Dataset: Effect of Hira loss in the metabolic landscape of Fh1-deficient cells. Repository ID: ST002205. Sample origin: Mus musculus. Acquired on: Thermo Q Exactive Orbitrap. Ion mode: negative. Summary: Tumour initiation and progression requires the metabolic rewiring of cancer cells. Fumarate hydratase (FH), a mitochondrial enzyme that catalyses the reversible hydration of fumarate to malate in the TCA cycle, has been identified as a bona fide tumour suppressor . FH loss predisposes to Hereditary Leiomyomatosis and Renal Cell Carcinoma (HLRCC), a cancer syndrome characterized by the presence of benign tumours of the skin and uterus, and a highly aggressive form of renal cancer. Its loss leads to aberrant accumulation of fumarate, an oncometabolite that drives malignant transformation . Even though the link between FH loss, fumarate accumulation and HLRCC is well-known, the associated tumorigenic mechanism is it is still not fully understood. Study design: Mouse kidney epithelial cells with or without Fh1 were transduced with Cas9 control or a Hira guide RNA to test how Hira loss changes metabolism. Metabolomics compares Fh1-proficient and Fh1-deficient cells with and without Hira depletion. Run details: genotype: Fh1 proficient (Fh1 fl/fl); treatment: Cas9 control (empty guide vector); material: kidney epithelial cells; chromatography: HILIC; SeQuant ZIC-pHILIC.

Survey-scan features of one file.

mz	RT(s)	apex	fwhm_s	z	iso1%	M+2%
142.917	608	1.2e5	21	-	-	-
172.062	608	1.1e5	23	-	-	-
167.852	608	1.0e5	30	-	-	-
227.202	608	1.0e5	29	-	-	-
174.049	608	9.3e4	21	-	-	-
154.051	608	8.9e4	14	-	-	-
88.988	608	8.8e4	24	-	-	-
195.906	608	8.7e4	15	-	-	-
80.917	609	4.1e5	25	-	-	-
210.932	609	2.9e5	14	-	-	-
244.119	609	2.5e5	32	-	-	-
269.104	609	2.5e5	19	-	-	-
141.003	609	2.3e5	19	-	-	-
242.104	609	2.0e5	31	-	-	-
226.109	609	1.8e5	23	-	-	-
158.046	609	1.3e5	29	-	-	-
173.082	609	1.2e5	23	-	-	-
171.078	609	1.2e5	14	-	-	-
132.030	609	1.2e5	14	-	-	-
171.030	609	1.1e5	28	-	-	-
191.057	609	1.0e5	23	-	-	-
177.041	609	8.8e4	29	-	-	-
223.134	609	8.7e4	32	-	-	-
215.033	610	1.1e6	6	-	-	-
208.935	610	8.9e5	14	-	-	-
136.992	610	8.1e5	29	-	-	-
293.177	610	6.9e5	27	1	25	-
199.062	610	5.3e5	34	-	-	-
279.998	610	4.8e5	12	-	-	-
304.062	610	3.5e5	28	-	-	-
217.049	610	3.4e5	12	-	-	-
159.030	610	3.3e5	72	-	-	-
286.061	610	2.8e5	9	-	-	-
311.114	610	2.0e5	20	-	-	-
238.128	610	2.0e5	24	-	-	-
181.062	610	1.8e5	27	-	-	-
264.109	610	1.7e5	8	-	-	-
293.080	610	1.7e5	12	-	-	-
183.083	610	1.6e5	25	-	-	-
202.073	610	1.6e5	25	-	-	-
219.046	610	1.6e5	9	-	-	-
417.181	610	1.6e5	8	-	-	-
461.161	610	1.6e5	24	-	-	-
224.093	610	1.4e5	30	-	-	-
194.119	610	1.4e5	23	-	-	-
188.093	610	1.3e5	14	-	-	-
137.987	610	1.2e5	20	-	-	-
295.083	610	1.2e5	22	-	-	-
262.145	610	1.2e5	24	-	-	-
311.169	610	1.2e5	23	-	-	-
127.040	610	1.1e5	35	-	-	-
200.024	610	1.1e5	7	-	-	-
315.109	610	9.1e4	23	-	-	-
186.077	610	9.0e4	27	-	-	-
325.185	610	8.9e4	19	-	-	-
299.114	610	8.8e4	22	-	-	-
252.136	610	8.7e4	8	-	-	-
196.098	610	8.7e4	24	-	-	-
260.130	610	8.7e4	9	-	-	-
93.009	610	8.6e4	27	-	-	-
197.082	610	8.3e4	19	-	-	-
212.057	610	8.3e4	20	-	-	-
286.115	611	9.0e5	10	-	-	-
213.078	611	3.7e5	162	-	-	-
329.125	611	3.4e5	39	1	20	-
175.061	611	3.0e5	16	-	-	-
310.130	611	2.7e5	34	-	-	-
132.868	611	2.7e5	31	-	-	-
211.062	611	2.4e5	15	-	-	-
125.900	611	2.4e5	15	-	-	-
231.088	611	2.4e5	29	-	-	-
203.057	611	2.2e5	36	-	-	-
225.077	611	2.2e5	22	-	-	-
331.072	611	1.8e5	25	-	-	-
115.921	611	1.4e5	17	-	-	-
102.020	611	1.3e5	16	-	-	-
214.072	611	1.3e5	36	-	-	-
270.099	611	1.1e5	20	-	-	-
126.056	611	1.0e5	27	-	-	-
196.062	611	8.7e4	22	-	-	-
279.000	612	6.8e5	9	1	25	-
187.061	612	6.2e5	82	1	13	-
321.131	612	6.2e5	8	1	14	-
194.906	612	5.7e5	23	-	-	-
309.110	612	5.5e5	12	1	17	-
355.979	612	5.3e5	12	-	-	-
315.124	612	4.7e5	7	-	-	-
265.149	612	4.4e5	36	1	15	-
182.013	612	4.2e5	12	-	-	-
185.046	612	4.1e5	83	-	-	-
232.925	612	3.8e5	19	-	-	-
227.093	612	3.5e5	25	-	-	-
285.987	612	2.4e5	8	-	-	-
444.200	612	2.4e5	20	-	-	-
337.968	612	2.3e5	9	-	-	-
189.077	612	2.2e5	34	-	-	-
216.068	612	2.0e5	8	-	-	-
254.104	612	2.0e5	25	-	-	-
293.105	612	1.8e5	9	-	-	-
446.153	612	1.8e5	8	-	-	-
140.011	612	1.7e5	19	-	-	-
113.061	612	1.7e5	35	-	-	-
78.958	612	1.4e5	38	-	-	-
259.991	612	1.3e5	8	-	-	-
251.035	612	1.2e5	7	-	-	-
209.078	612	1.2e5	7	-	-	-
174.077	612	1.1e5	24	-	-	-
232.064	612	1.0e5	7	-	-	-
223.995	612	9.8e4	7	-	-	-
130.096	612	9.5e4	37	-	-	-
145.992	612	8.9e4	7	-	-	-
217.064	614	8.1e5	8	-	-	-
294.101	614	5.6e5	9	-	-	-
105.032	614	1.9e5	9	-	-	-
164.002	614	1.9e5	10	-	-	-
486.247	614	1.5e5	9	-	-	-
261.114	614	9.3e4	21	-	-	-
261.055	614	9.2e4	12	-	-	-
215.057	615	1.1e6	143	-	-	-
145.015	615	3.0e5	23	-	-	-
296.114	615	1.8e5	23	-	-	-
155.002	615	1.2e5	23	-	-	-
333.060	615	1.2e5	14	-	-	-
144.029	615	8.9e4	22	-	-	-
189.041	616	5.3e5	42	-	-	-
326.125	616	2.1e5	24	-	-	-
259.083	616	1.9e5	29	-	-	-
217.072	616	1.8e5	31	-	-	-
148.034	616	1.5e5	34	-	-	-
158.054	616	1.3e5	37	-	-	-
273.071	616	1.0e5	6	-	-	-
277.051	616	9.2e4	20	-	-	-
93.019	616	8.8e4	32	-	-	-
307.167	616	8.4e4	31	-	-	-
217.083	617	1.0e6	12	1	10	-
84.009	617	7.5e5	29	-	-	-
320.012	617	7.4e5	8	-	-	-
305.100	617	4.5e5	9	-	-	-
152.535	617	3.4e5	5	-	-	-
152.003	617	2.6e5	10	-	-	-
259.058	617	2.6e5	10	-	-	-
377.003	617	2.1e5	30	-	-	-
664.120	617	2.0e5	9	-	-	-
172.001	617	1.9e5	20	-	-	-
245.067	617	1.7e5	36	-	-	-
257.067	617	1.3e5	34	-	-	-
299.100	617	1.1e5	6	-	-	-
342.084	617	1.0e5	37	-	-	-
388.015	618	2.5e5	9	-	-	-
397.989	618	2.1e5	10	-	-	-
421.159	618	1.4e5	6	-	-	-
187.025	618	1.3e5	34	-	-	-
419.012	618	1.2e5	20	-	-	-
126.905	618	1.0e5	29	-	-	-
166.023	618	9.3e4	28	-	-	-
145.051	619	2.5e5	21	-	-	-
386.004	619	2.0e5	9	-	-	-
388.002	619	1.9e5	9	-	-	-
379.137	619	1.8e5	12	-	-	-
99.045	619	1.1e5	30	-	-	-
217.036	619	1.0e5	29	-	-	-
539.147	619	1.0e5	8	-	-	-
444.076	619	8.8e4	6	-	-	-
138.020	620	7.9e5	59	-	-	-
73.029	620	5.1e5	89	-	-	-
236.031	620	1.4e5	10	-	-	-
249.171	620	1.3e5	36	-	-	-
446.092	622	4.0e5	15	-	-	-
425.137	622	2.9e5	13	-	-	-
543.116	622	1.8e5	10	-	-	-
153.036	622	1.5e5	5	-	-	-
877.159	622	8.9e4	8	-	-	-
169.066	622	8.7e4	21	-	-	-
306.059	623	6.5e5	20	-	-	-
306.063	623	6.2e5	16	-	-	-
225.100	623	3.0e5	10	-	-	-
245.078	623	2.8e5	13	-	-	-
343.996	623	1.7e5	12	-	-	-
318.023	623	1.4e5	10	-	-	-
205.160	623	1.2e5	34	-	-	-
129.541	623	9.0e4	7	-	-	-
732.223	623	8.7e4	7	-	-	-
346.057	624	1.0e6	18	1	16	-
613.162	624	7.3e5	14	1	34	-
361.103	624	3.6e5	9	-	-	-
146.033	624	2.2e5	9	-	-	-
429.105	624	1.9e5	8	-	-	-
78.958	624	1.5e5	8	-	-	-
262.087	624	1.1e5	16	-	-	-
240.046	624	1.1e5	9	-	-	-
145.907	624	1.0e5	10	-	-	-
152.535	625	1.1e6	20	-	-	-
74.025	625	8.7e5	15	-	-	-
76.520	625	7.7e5	21	-	-	-
383.085	625	2.3e5	12	-	-	-
288.067	625	1.9e5	18	-	-	-
127.052	625	1.7e5	9	-	-	-
130.040	625	1.5e5	11	-	-	-
146.029	625	1.4e5	13	-	-	-
246.018	625	1.3e5	5	-	-	-
73.569	625	1.0e5	5	-	-	-
272.090	626	7.7e5	18	1	8	-
328.059	626	5.3e5	30	-	-	-
156.013	626	2.6e5	420	-	-	-
183.971	626	1.4e5	16	-	-	-
110.072	626	1.3e5	90	-	-	-
215.047	626	1.0e5	7	-	-	-
274.105	627	1.0e6	8	1	7	-
809.157	627	5.6e5	9	1	38	-
220.147	627	4.8e5	538	-	-	-
244.023	627	2.1e5	14	-	-	-
295.094	627	2.1e5	13	-	-	-
306.220	627	8.4e4	23	-	-	-
129.020	629	4.4e5	18	-	-	-
293.100	629	3.0e5	9	-	-	-
249.171	629	1.5e5	8	-	-	-
335.076	630	6.4e5	10	1	18	-
260.024	630	3.4e5	11	-	-	-
315.082	631	1.1e6	11	1	12	-
146.000	631	5.6e5	11	-	-	-
517.166	631	2.9e5	27	-	-	-
125.900	631	2.8e5	20	-	-	-
404.055	631	2.2e5	25	-	-	-
146.067	631	1.8e5	11	-	-	-
71.014	631	1.5e5	9	-	-	-
146.185	631	1.3e5	10	-	-	-
117.056	631	1.1e5	18	-	-	-
307.115	632	3.9e5	9	-	-	-
80.965	632	3.7e5	22	-	-	-
257.079	632	2.6e5	10	-	-	-
100.041	632	1.9e5	15	-	-	-
258.039	632	1.4e5	8	-	-	-
245.972	632	1.4e5	7	-	-	-
275.089	633	7.2e5	8	-	-	-
110.985	633	5.9e5	12	-	-	-
78.959	633	3.1e5	13	-	-	-
188.963	633	1.7e5	10	-	-	-
475.113	633	1.7e5	7	-	-	-
196.055	633	1.1e5	5	-	-	-
526.171	633	8.9e4	7	-	-	-
267.073	634	3.3e5	13	-	-	-
266.941	634	1.8e5	8	-	-	-
252.019	634	9.5e4	6	-	-	-
171.020	634	8.9e4	33	-	-	-
169.124	634	8.6e4	9	-	-	-
174.089	635	6.8e5	8	-	-	-
488.163	635	4.8e5	13	1	21	-
131.083	635	4.4e5	8	-	-	-
397.989	635	2.5e5	10	-	-	-
116.035	635	2.4e5	17	-	-	-
144.067	635	2.0e5	38	-	-	-
248.078	635	1.9e5	7	-	-	-
635.144	635	1.4e5	25	-	-	-
185.094	635	1.1e5	14	-	-	-
418.070	635	9.1e4	5	-	-	-
93.035	637	1.1e6	9	-	-	-
71.014	637	2.4e5	6	-	-	-
170.046	637	1.8e5	9	-	-	-
538.147	637	1.2e5	8	-	-	-
497.095	637	9.2e4	6	-	-	-
444.076	637	8.4e4	14	-	-	-
137.987	637	8.3e4	18	-	-	-
175.025	638	8.0e5	9	-	-	-
74.025	638	3.6e5	15	-	-	-
187.073	638	3.2e5	9	-	-	-
232.060	638	2.1e5	9	-	-	-
539.148	638	1.1e5	14	-	-	-
141.067	638	1.0e5	9	-	-	-
377.003	638	9.9e4	13	-	-	-
121.041	639	3.6e5	84	-	-	-
157.014	639	1.3e5	10	-	-	-
167.054	639	8.4e4	14	-	-	-
341.110	640	2.0e5	27	-	-	-
217.036	640	1.3e5	23	-	-	-
235.954	640	1.2e5	8	-	-	-
261.029	640	1.1e5	8	-	-	-
232.925	640	9.2e4	14	-	-	-
312.973	640	9.0e4	9	-	-	-
204.052	641	6.6e5	9	-	-	-
194.906	641	3.7e5	15	-	-	-
262.070	641	1.2e5	10	-	-	-
272.884	641	9.0e4	10	-	-	-
93.035	642	1.1e6	9	-	-	-
252.885	642	1.9e5	13	-	-	-
78.919	642	1.8e5	18	-	-	-
116.929	642	1.4e5	16	-	-	-
154.948	642	1.4e5	18	-	-	-
198.992	642	1.1e5	16	-	-	-
611.200	642	1.1e5	6	-	-	-
185.065	642	9.2e4	14	-	-	-
326.097	642	9.2e4	6	-	-	-
115.004	644	8.6e5	6	-	-	-
243.063	644	4.6e5	8	-	-	-
132.024	644	2.7e5	10	-	-	-
265.084	644	1.7e5	7	-	-	-
260.089	644	1.0e5	12	-	-	-
383.974	645	2.4e5	8	-	-	-
254.883	645	1.9e5	13	-	-	-
305.996	646	3.2e5	10	-	-	-
343.118	646	3.2e5	9	-	-	-
125.900	646	2.6e5	10	-	-	-
198.955	646	1.7e5	75	-	-	-
266.741	646	1.3e5	14	-	-	-
178.816	646	1.3e5	31	-	-	-
160.062	647	6.1e5	12	1	9	-
474.148	647	5.6e5	9	1	21	-
287.050	647	5.1e5	8	-	-	-
154.012	647	3.0e5	12	-	-	-
268.740	647	1.6e5	28	-	-	-
265.068	647	8.3e4	7	-	-	-
133.027	648	3.3e5	9	-	-	-
231.956	648	1.0e5	7	-	-	-
209.013	649	8.8e5	8	1	8	-
315.097	649	2.8e5	8	-	-	-
291.084	649	2.5e5	9	-	-	-
221.119	649	2.3e5	193	-	-	-
145.051	649	1.5e5	64	-	-	-
138.020	650	8.7e5	7	-	-	-
272.055	650	1.3e5	8	-	-	-
337.079	650	1.0e5	9	-	-	-
174.032	652	2.5e5	12	-	-	-
489.144	652	2.3e5	25	1	27	-
132.071	652	1.2e5	17	-	-	-
131.992	652	1.0e5	9	-	-	-
222.792	652	8.9e4	23	-	-	-
93.035	653	1.1e6	6	-	-	-
74.025	653	3.2e5	14	-	-	-
187.025	654	1.3e5	25	-	-	-
129.092	655	8.7e5	23	1	10	-
114.020	655	8.1e5	20	-	-	-
196.073	655	1.5e5	10	-	-	-
242.080	655	1.2e5	21	-	-	-
151.052	655	1.0e5	7	-	-	-
98.974	655	9.3e4	20	-	-	-
152.012	656	9.9e5	23	-	-	-
156.030	656	3.8e5	12	-	-	-
125.900	656	3.0e5	15	-	-	-
175.038	656	2.5e5	12	-	-	-
154.028	656	2.5e5	27	-	-	-
343.092	656	2.0e5	10	-	-	-
180.952	656	1.4e5	14	-	-	-
90.971	656	1.1e5	21	-	-	-
322.037	656	9.7e4	18	-	-	-
213.017	656	8.7e4	13	-	-	-
200.070	657	3.0e5	19	-	-	-
71.014	657	2.0e5	6	-	-	-
334.127	657	1.7e5	12	-	-	-
170.102	657	9.2e4	19	-	-	-
93.035	659	1.1e6	12	-	-	-
103.999	659	8.3e5	8	-	-	-
365.126	659	1.9e5	16	-	-	-
102.064	659	1.6e5	80	-	-	-
95.962	659	1.6e5	12	-	-	-
240.144	659	1.2e5	49	-	-	-
173.982	659	9.4e4	8	-	-	-
280.036	660	6.6e5	17	-	-	-
427.126	660	3.4e5	16	-	-	-
766.109	660	1.8e5	13	1	40	-
576.213	660	1.3e5	9	-	-	-
155.072	660	8.9e4	42	-	-	-
80.012	660	8.5e4	45	-	-	-
218.036	660	8.4e4	12	-	-	-
168.043	661	9.2e5	23	1	7	-
225.065	661	9.2e5	20	1	8	-
228.065	661	7.1e5	20	-	-	-
243.099	661	6.3e5	13	-	-	-
226.049	661	4.3e5	21	-	-	-
382.551	661	4.0e5	14	2	33	-
246.064	661	1.7e5	17	-	-	-
138.980	661	1.4e5	22	-	-	-
423.031	661	1.2e5	24	-	-	-
155.035	661	1.1e5	40	-	-	-
296.039	661	1.1e5	10	-	-	-
349.121	662	3.2e5	20	1	9	-
125.900	662	2.4e5	20	-	-	-
548.192	662	2.1e5	14	1	24	-
449.108	662	1.1e5	12	-	-	-
194.083	662	9.0e4	15	-	-	-
217.083	663	9.8e5	8	1	10	-
111.009	663	3.0e5	32	-	-	-
283.106	663	1.6e5	16	-	-	-
227.202	663	1.0e5	20	-	-	-
132.868	663	9.9e4	54	-	-	-
173.009	664	8.4e5	9	1	8	-
104.035	664	5.4e5	24	-	-	-
154.037	664	1.6e5	22	-	-	-
125.097	664	1.3e5	61	-	-	-
181.015	664	8.6e4	13	-	-	-
88.040	666	1.0e6	5	-	-	-
112.041	666	8.8e5	7	-	-	-
227.093	666	1.5e5	28	-	-	-
202.036	667	7.0e5	10	-	-	-
215.093	667	1.5e5	28	-	-	-
184.025	667	1.4e5	8	-	-	-
211.062	667	1.0e5	36	-	-	-
247.094	668	1.0e6	12	1	11	-
280.104	668	5.0e5	12	1	15	-
248.078	668	1.8e5	10	-	-	-
306.063	668	1.3e5	19	-	-	-
225.077	668	1.2e5	29	-	-	-
